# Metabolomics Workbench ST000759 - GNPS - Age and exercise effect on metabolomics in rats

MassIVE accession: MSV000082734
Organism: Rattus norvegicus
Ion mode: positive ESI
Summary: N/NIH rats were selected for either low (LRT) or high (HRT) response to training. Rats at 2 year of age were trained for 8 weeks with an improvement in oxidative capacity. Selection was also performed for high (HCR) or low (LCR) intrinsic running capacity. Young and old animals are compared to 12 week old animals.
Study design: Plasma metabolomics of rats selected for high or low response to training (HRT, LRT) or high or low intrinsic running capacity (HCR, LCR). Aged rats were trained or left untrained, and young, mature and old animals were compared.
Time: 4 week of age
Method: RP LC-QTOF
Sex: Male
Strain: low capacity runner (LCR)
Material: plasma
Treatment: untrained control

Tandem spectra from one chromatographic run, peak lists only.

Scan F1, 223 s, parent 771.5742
**trace [below 5%]** 89.0624 / 184.0724 / 309.2941 / 310.2906 / 311.2876 / 327.2055 / 381.2552 / 753.5327 / 767.8924
**minor [5-25%]** 309.2744 / 552.2899 / 711.3671
**dominant [above 60% of base peak]** 413.2643 / 771.5718

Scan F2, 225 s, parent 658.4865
**trace [below 5%]** 133.0646 / 267.1311 / 459.2526 / 554.2928 / 598.3073 / 641.3999 / 656.3997
**minor [5-25%]** 177.0905
**dominant [above 60% of base peak]** 658.4910

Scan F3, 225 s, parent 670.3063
**trace [below 5%]** 310.2807 / 329.0946 / 409.0575 / 409.0889 / 414.2622 / 597.1847 / 597.2938 / 597.3112 / 610.3801 / 617.1699 / 667.2436
**minor [5-25%]** 541.1578 / 597.2219 / 653.3666
**major [25-60%]** 670.3054
**dominant [above 60% of base peak]** 653.2867

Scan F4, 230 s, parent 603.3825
**trace [below 5%]** 59.0675 / 213.1131 / 381.2904 / 497.2127 / 543.3253
**minor [5-25%]** 199.0188 / 212.1099
**dominant [above 60% of base peak]** 603.3895

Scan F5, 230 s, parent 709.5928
**trace [below 5%]** 89.0624 / 184.0716 / 291.2269 / 319.1188 / 413.2718 / 649.3545
**minor [5-25%]** 117.0910 / 175.1311 / 233.1737 / 309.2777 / 692.3736
**major [25-60%]** 692.5718 / 709.5969
**dominant [above 60% of base peak]** 425.3123

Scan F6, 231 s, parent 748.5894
**trace [below 5%]** 184.0721 / 301.1468 / 309.2797 / 341.0956 / 731.4579 / 745.0720 / 745.2742
**minor [5-25%]** 358.3071
**dominant [above 60% of base peak]** 413.2664

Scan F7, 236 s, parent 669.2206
**trace [below 5%]** 195.0798 / 309.2753 / 413.2555 / 414.2703 / 482.9565 / 521.0640 / 531.1386 / 596.3727 / 609.3107 / 609.3892 / 616.1550 / 634.4172 / 652.3521 / 652.4791
**minor [5-25%]** 59.0630 / 219.1726 / 279.0932 / 279.1485 / 616.1879 / 633.1646
**dominant [above 60% of base peak]** 669.2199

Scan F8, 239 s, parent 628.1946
**trace [below 5%]** 73.0492 / 147.0658 / 238.1530 / 241.0719 / 324.9862 / 389.1116 / 413.2675 / 414.2687 / 518.2817 / 523.9348 / 568.2512 / 593.4729 / 611.2974 / 611.3876 / 611.4253
**minor [5-25%]** 207.0319 / 223.0636 / 266.9978 / 281.0491 / 297.0834 / 341.0170 / 429.0903 / 593.1527 / 611.1633
**major [25-60%]** 445.1187
**dominant [above 60% of base peak]** 355.0709 / 371.1008 / 628.1950

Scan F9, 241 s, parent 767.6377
**trace [below 5%]** 59.0527 / 117.0904 / 291.2152 / 309.2780 / 349.2561 / 407.2981
**minor [5-25%]** 175.1322 / 233.1742
**major [25-60%]** 750.6083
**dominant [above 60% of base peak]** 483.3527 / 767.6365

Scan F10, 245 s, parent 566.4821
**trace [below 5%]** 131.0807 / 135.1172 / 147.1186 / 161.1341 / 175.1493 / 184.0753 / 189.1645 / 215.1826 / 229.1978 / 233.2268 / 243.2074 / 247.2498 / 257.2261 / 273.2540 / 287.2703 / 313.2870 / 411.2796 / 413.2828 / 419.3526 / 479.3720 / 506.2883 / 507.2388 / 531.4870 / 548.4246 / 564.6766
**major [25-60%]** 88.1131 / 369.3523
**dominant [above 60% of base peak]** 566.4758

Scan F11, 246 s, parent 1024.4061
**trace [below 5%]** 432.2929 / 696.5366 / 740.5610 / 962.3715 / 964.4612 / 1015.6490 / 1016.1548 / 1019.9228
**minor [5-25%]** 133.0842 / 177.1101 / 307.2587 / 310.2805 / 327.2003 / 371.2220 / 415.2558 / 459.2794 / 476.3080 / 520.3345 / 964.3757 / 1015.8926 / 1018.6253 / 1018.6697 / 1018.9691 / 1019.8866 / 1020.1537 / 1020.4172
**major [25-60%]** 309.2783
**dominant [above 60% of base peak]** 1024.4056

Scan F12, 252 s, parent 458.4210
**trace [below 5%]** 59.0593 / 100.1131 / 107.0883 / 135.1161 / 149.1337 / 155.0293 / 161.1280 / 163.1456 / 173.1374 / 175.1433 / 315.1852 / 338.2032 / 398.2006 / 399.1870 / 423.3292 / 441.3578 / 441.3934
**minor [5-25%]** 173.0394 / 285.1694 / 286.1723 / 397.2862 / 423.3676 / 441.3074
**major [25-60%]** 398.2935
**dominant [above 60% of base peak]** 88.1130 / 458.4210

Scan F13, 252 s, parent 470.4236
**trace [below 5%]** 55.0594 / 59.0603 / 83.0876 / 88.1110 / 88.1210 / 89.0622 / 101.0680 / 121.1010 / 283.1690 / 283.1851 / 284.1678 / 284.1812 / 383.2224 / 410.2091 / 410.2620 / 453.3268 / 453.4019 / 455.2635
**minor [5-25%]** 285.1822 / 351.2607 / 352.2674 / 410.2957 / 453.3680
**major [25-60%]** 100.1127
**dominant [above 60% of base peak]** 470.4189

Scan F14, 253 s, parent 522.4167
**trace [below 5%]** 73.0477 / 73.0628 / 86.0982 / 88.1142 / 100.1096 / 104.1064 / 115.0887 / 207.0280 / 301.2127 / 355.0631 / 372.9639 / 423.2086 / 445.0878 / 487.1555 / 487.3362 / 504.3233 / 505.1566
**minor [5-25%]** 132.1149 / 184.0726 / 429.0881 / 487.4164 / 504.3495 / 505.4084 / 522.4186
**major [25-60%]** 341.0132 / 445.1215
**dominant [above 60% of base peak]** 132.1383

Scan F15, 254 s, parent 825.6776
**trace [below 5%]** 59.0517 / 117.0913 / 291.2168 / 309.2235 / 349.2585 / 407.3032 / 807.5607 / 808.4992
**minor [5-25%]** 175.1321 / 233.1751
**major [25-60%]** 808.6497
**dominant [above 60% of base peak]** 541.3938 / 825.6757

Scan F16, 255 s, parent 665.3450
**trace [below 5%]** 131.0846 / 249.1301 / 309.2827 / 369.2204 / 397.1933 / 411.1595 / 413.2070 / 413.2673 / 429.1881 / 441.1895 / 531.2795 / 545.2626 / 549.2144 / 564.4145 / 605.2829 / 605.3607 / 605.4158 / 607.4370 / 648.5264
**minor [5-25%]** 119.0842 / 133.0656 / 235.1494 / 237.1614 / 279.1179 / 307.1131 / 411.1855 / 620.3004
**dominant [above 60% of base peak]** 665.3502

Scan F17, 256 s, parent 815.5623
**trace [below 5%]** 88.0780 / 88.1130 / 133.0883 / 234.0896 / 283.2599 / 310.2783 / 327.1983 / 371.2287 / 413.2632 / 425.2161 / 425.2603 / 490.3890 / 581.2997 / 753.7505 / 755.3671 / 757.4693 / 759.3442 / 797.5455 / 798.7501 / 807.0126 / 811.0421 / 811.9117 / 812.7001
**minor [5-25%]** 184.0715 / 309.2771 / 759.3765 / 811.5162
**dominant [above 60% of base peak]** 815.5554

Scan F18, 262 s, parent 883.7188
**trace [below 5%]** 117.0913 / 291.2168 / 349.2599 / 407.3009 / 465.3408
**minor [5-25%]** 175.1326 / 233.1749
**major [25-60%]** 866.6906
**dominant [above 60% of base peak]** 599.4370 / 883.7205

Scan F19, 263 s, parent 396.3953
**trace [below 5%]** 85.1034 / 88.1140 / 169.0938 / 284.1674 / 295.2078 / 336.3242 / 338.3447 / 351.3406 / 351.3549 / 379.3124
**dominant [above 60% of base peak]** 59.0630 / 396.3953

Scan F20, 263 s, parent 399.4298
**trace [below 5%]** 57.0695 / 59.0632 / 81.0724 / 83.0876 / 101.0965 / 102.1287 / 173.0958 / 227.1449 / 256.9651 / 279.0020 / 338.3452 / 339.1692 / 343.1312 / 354.3372 / 381.3132 / 381.3232 / 382.3656
**minor [5-25%]** 199.0716 / 312.3269 / 322.3160 / 338.9695 / 339.3439
**major [25-60%]** 299.1604 / 399.4337
**dominant [above 60% of base peak]** 88.1128

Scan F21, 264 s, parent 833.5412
**trace [below 5%]** 133.0860 / 177.1092 / 307.2614 / 310.2839 / 327.2040 / 362.1703 / 413.2589 / 414.2658 / 476.3018 / 524.2834 / 542.2897 / 686.3755 / 704.3765 / 760.4726 / 798.5112 / 815.5659 / 816.4927 / 816.5402 / 825.0289 / 829.5576 / 830.1269
**minor [5-25%]** 219.1738 / 309.2801 / 704.3969 / 760.4440 / 829.0410 / 829.2870
**dominant [above 60% of base peak]** 833.5480

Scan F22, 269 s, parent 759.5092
**trace [below 5%]** 125.0026 / 161.1022 / 177.1234 / 185.0759 / 253.1889 / 279.1568 / 310.2870 / 338.2704 / 362.3084 / 405.3011 / 421.9753 / 422.1769 / 422.2044 / 422.2865 / 422.3096 / 699.7068 / 757.1481
**minor [5-25%]** 352.3202 / 360.3188 / 420.3276 / 421.3457 / 422.3330 / 741.5343 / 742.4747 / 742.5085
**major [25-60%]** 184.0731
**dominant [above 60% of base peak]** 219.1733 / 759.5068

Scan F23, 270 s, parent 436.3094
**trace [below 5%]** 71.0893 / 98.9753 / 113.1315 / 261.1498 / 310.2069 / 366.2734 / 370.2412 / 394.2986 / 419.1673 / 419.3171
**minor [5-25%]** 167.0337 / 279.1607 / 374.2722
**major [25-60%]** 149.0231 / 391.2848
**dominant [above 60% of base peak]** 376.2882

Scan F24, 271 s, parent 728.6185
**trace [below 5%]** 71.0864 / 113.1321 / 261.1483 / 309.2786 / 693.5366
**minor [5-25%]** 167.0338 / 279.1572 / 728.6179
**major [25-60%]** 149.0230
**dominant [above 60% of base peak]** 391.2849

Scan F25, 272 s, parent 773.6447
**trace [below 5%]** 219.1705 / 383.3283 / 391.2898 / 436.2258 / 436.3684 / 713.3931 / 713.4202 / 756.4852
**minor [5-25%]** 184.0730 / 376.2894 / 435.4029 / 436.4060
**dominant [above 60% of base peak]** 436.3093 / 773.6440

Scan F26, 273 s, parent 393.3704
**trace [below 5%]** 57.0732 / 58.0765 / 67.0567 / 72.0908 / 81.0719 / 113.1324 / 114.1358 / 121.0288 / 122.0331 / 123.0332 / 262.1520 / 263.1545 / 279.1620
**minor [5-25%]** 71.0869 / 109.1019 / 167.0340 / 168.0376 / 169.0388 / 280.1624 / 281.1638 / 393.3745
**major [25-60%]** 151.0286
**dominant [above 60% of base peak]** 149.0235 / 150.0267

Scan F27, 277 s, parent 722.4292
**trace [below 5%]** 60.0835 / 100.1132 / 101.1116 / 509.1866 / 565.2485 / 623.3157 / 720.1243
**minor [5-25%]** 621.3092
**major [25-60%]** 102.1291
**dominant [above 60% of base peak]** 722.4286

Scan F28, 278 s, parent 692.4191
**trace [below 5%]** 356.9810 / 436.1935 / 621.3232 / 631.8463 / 632.4034 / 657.4932 / 675.5115
**minor [5-25%]** 88.1145 / 605.3219 / 632.1603
**dominant [above 60% of base peak]** 692.4219

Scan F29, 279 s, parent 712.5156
**trace [below 5%]** 694.4129 / 703.7499
**minor [5-25%]** 89.1206 / 309.2766 / 565.2535 / 643.3129 / 695.5812
**major [25-60%]** 643.3011
**dominant [above 60% of base peak]** 88.1140 / 621.3054 / 694.3608 / 712.5089

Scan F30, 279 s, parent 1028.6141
**trace [below 5%]** 335.1747 / 391.2861 / 453.1211
**minor [5-25%]** 509.1818 / 565.2483 / 1028.6184
**major [25-60%]** 638.3375
**dominant [above 60% of base peak]** 621.3109

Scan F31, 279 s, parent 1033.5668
**major [25-60%]** 413.2674
**dominant [above 60% of base peak]** 643.2932 / 1033.5715

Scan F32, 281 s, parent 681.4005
**trace [below 5%]** 215.1439 / 241.1950 / 243.1755 / 397.0614 / 619.3323 / 622.3187
**minor [5-25%]** 223.0524 / 271.2064 / 279.1162 / 335.1788 / 453.1241
**major [25-60%]** 509.1870 / 565.2496
**dominant [above 60% of base peak]** 621.3109

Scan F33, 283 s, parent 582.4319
**trace [below 5%]** 119.0856 / 129.0556 / 147.0669 / 159.0835 / 215.1490 / 241.0675 / 243.1781 / 267.2729 / 271.2061 / 279.1151 / 321.0205 / 335.1714 / 397.0478 / 547.5063
**minor [5-25%]** 223.0518 / 413.3233 / 453.1244 / 509.1804 / 509.1993 / 547.3979
**major [25-60%]** 431.3347 / 565.4174
**dominant [above 60% of base peak]** 565.2498

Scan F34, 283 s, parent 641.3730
**trace [below 5%]** 223.0508 / 224.0544 / 272.2094 / 280.1185 / 281.1206 / 336.1801 / 337.1844 / 338.1866 / 454.1261 / 455.1277 / 456.1303 / 510.1862 / 623.3140
**minor [5-25%]** 511.1902 / 512.1935 / 567.2516 / 568.2573
**dominant [above 60% of base peak]** 624.3182

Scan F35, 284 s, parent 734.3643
**trace [below 5%]** 184.0734 / 223.0479 / 241.1973 / 279.1116 / 282.2821 / 283.2852 / 309.2735 / 335.1715 / 338.2748 / 453.1251 / 509.1623 / 609.2485 / 618.1489 / 621.3585 / 638.1406 / 645.2907 / 674.1989
**minor [5-25%]** 114.0658 / 114.0910 / 509.1924 / 565.2576 / 717.5319
**dominant [above 60% of base peak]** 621.3081

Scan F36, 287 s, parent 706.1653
**minor [5-25%]** 86.0996 / 268.9947 / 281.0499 / 283.0510 / 342.0144 / 343.0147 / 344.0192 / 355.0687 / 356.0796 / 358.0732 / 359.0662 / 372.1028 / 374.1019 / 375.0985 / 431.0827 / 432.0827 / 445.1174 / 446.1229 / 448.1294 / 449.1106 / 621.3080 / 671.1777
**major [25-60%]** 357.0680 / 373.1018 / 433.0857 / 447.1210 / 645.3024
**dominant [above 60% of base peak]** 646.3012

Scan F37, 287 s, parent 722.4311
**trace [below 5%]** 60.0833 / 100.1126 / 101.1123 / 509.1850 / 565.2482 / 623.3172 / 720.1290
**minor [5-25%]** 621.3106
**major [25-60%]** 102.1291
**dominant [above 60% of base peak]** 722.4285

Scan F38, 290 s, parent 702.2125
**trace [below 5%]** 73.0482 / 147.0652 / 207.0316 / 221.0840 / 309.2834 / 315.0941 / 415.0393 / 463.1320 / 519.1353 / 642.2810 / 651.1523 / 685.1727 / 685.2000
**minor [5-25%]** 223.0638 / 266.9998 / 281.0527 / 297.0834 / 312.3273 / 341.0195 / 643.2952 / 667.1779
**major [25-60%]** 184.0733 / 355.0706 / 371.1025 / 429.0904 / 445.1208 / 644.2969
**dominant [above 60% of base peak]** 702.2150

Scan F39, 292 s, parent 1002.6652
**trace [below 5%]** 133.0868 / 177.1114 / 221.1371 / 309.1915 / 310.2831 / 311.2905 / 327.2015 / 353.3034 / 371.2263 / 415.2651 / 476.3039 / 507.2829 / 643.2864 / 644.2964 / 645.2971 / 646.2993 / 696.5387 / 878.8908 / 942.4731 / 990.9760 / 991.3120 / 994.1177 / 996.6521 / 997.3199 / 999.4720
**minor [5-25%]** 309.2794 / 996.9853
**dominant [above 60% of base peak]** 1002.6625

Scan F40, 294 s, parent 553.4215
**trace [below 5%]** 88.1135 / 89.1134 / 102.1319 / 149.1367 / 171.1373 / 321.0915 / 371.1032 / 413.2630 / 493.2979 / 493.3480 / 500.4727 / 518.4469 / 536.4727
**minor [5-25%]** 465.3768 / 490.4597 / 493.2318 / 493.2520 / 500.4364 / 518.4694
**major [25-60%]** 59.0630
**dominant [above 60% of base peak]** 553.4186

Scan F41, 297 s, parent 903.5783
**trace [below 5%]** 88.1112 / 183.1060 / 219.1708 / 273.1717 / 286.9853 / 485.3645 / 501.4006 / 624.5195 / 625.5202 / 626.4812 / 644.3052 / 700.3452 / 739.5398 / 843.4212 / 843.5401 / 843.5975 / 886.5505 / 899.3269
**minor [5-25%]** 309.2784 / 441.3005 / 552.3389 / 626.5212 / 643.5137 / 770.4973 / 818.5137 / 841.4876 / 886.5728
**dominant [above 60% of base peak]** 903.5905

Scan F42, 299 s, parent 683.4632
**trace [below 5%]** 59.0634 / 279.1097 / 283.2639 / 468.3774 / 510.1773 / 511.1969 / 545.2812 / 554.2147 / 609.3099 / 610.2841 / 623.3478 / 623.4312 / 666.3376
**minor [5-25%]** 567.2416 / 623.3119
**dominant [above 60% of base peak]** 683.4608

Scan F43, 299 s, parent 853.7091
**trace [below 5%]** 117.0912 / 291.2148 / 349.2608 / 407.3017
**minor [5-25%]** 175.1318 / 233.1735 / 576.5066
**major [25-60%]** 836.6760
**dominant [above 60% of base peak]** 541.3931 / 853.7037

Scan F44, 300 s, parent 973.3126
**trace [below 5%]** 89.0606 / 133.0858 / 177.1112 / 221.1380 / 283.1730 / 311.2861 / 335.3023 / 353.2985 / 354.3171 / 371.2319 / 388.2577 / 432.2791 / 503.3133 / 507.2898 / 683.4867 / 740.5574 / 859.5079 / 913.3978 / 913.5182 / 961.9442 / 967.2915 / 967.3165 / 970.2140
**minor [5-25%]** 310.2805 / 967.6437 / 967.9719
**major [25-60%]** 309.2763
**dominant [above 60% of base peak]** 973.3089

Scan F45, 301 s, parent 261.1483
**minor [5-25%]** 139.9981 / 141.0002 / 141.0107 / 160.0314 / 200.9717 / 219.0916
**major [25-60%]** 141.0405 / 159.0310
**dominant [above 60% of base peak]** 98.9744 / 99.9814 / 201.0592

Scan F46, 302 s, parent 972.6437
**trace [below 5%]** 89.0651 / 131.0712 / 133.0840 / 177.1071 / 195.1282 / 201.1078 / 265.2565 / 310.2838 / 313.1647 / 353.2123 / 353.3092 / 371.2275 / 371.2473 / 419.2292 / 592.4500 / 874.5892 / 941.9645
**minor [5-25%]** 966.9703 / 967.2960
**major [25-60%]** 309.2782
**dominant [above 60% of base peak]** 972.6371

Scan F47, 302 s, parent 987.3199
**trace [below 5%]** 133.0878 / 175.0923 / 229.1424 / 265.1749 / 375.2016 / 591.4679 / 765.4207 / 828.6188 / 902.4736 / 938.1931 / 981.8454 / 982.0024
**minor [5-25%]** 177.1166 / 698.5566 / 927.4929 / 975.9868 / 981.6548 / 981.9687
**major [25-60%]** 309.2794
**dominant [above 60% of base peak]** 987.3186

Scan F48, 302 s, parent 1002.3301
**trace [below 5%]** 89.0584 / 133.0817 / 740.5433
**minor [5-25%]** 177.1148 / 307.2648 / 310.2787 / 459.2882 / 520.3411 / 996.3338 / 996.6328 / 996.6724 / 996.9643
**dominant [above 60% of base peak]** 309.2781 / 1002.3298

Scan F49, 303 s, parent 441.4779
**trace [below 5%]** 59.0645 / 89.1168 / 111.0490 / 129.0542 / 189.0240 / 321.1978 / 354.1967 / 405.0458 / 406.1828 / 423.3468
**minor [5-25%]** 383.3148 / 423.3836 / 424.2467 / 424.3536
**major [25-60%]** 441.4771
**dominant [above 60% of base peak]** 88.1124

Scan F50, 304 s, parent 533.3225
**trace [below 5%]** 100.1138 / 149.0266 / 165.0912
**minor [5-25%]** 88.1123 / 143.1638 / 231.0035 / 249.0130 / 417.2112 / 516.3624
**major [25-60%]** 59.0686 / 143.1483
**dominant [above 60% of base peak]** 143.1194 / 473.2873 / 516.4163

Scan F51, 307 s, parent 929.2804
**trace [below 5%]** 89.0575 / 100.1145 / 133.0852 / 177.1119 / 265.2531 / 283.1761 / 305.1565 / 311.2980 / 327.2034 / 331.1760 / 419.2186 / 507.2693 / 784.5727 / 869.4614 / 899.4536 / 917.6042 / 917.9193 / 917.9314 / 923.2928
**minor [5-25%]** 310.2804 / 923.9450
**major [25-60%]** 309.2780 / 923.6045
**dominant [above 60% of base peak]** 929.2851
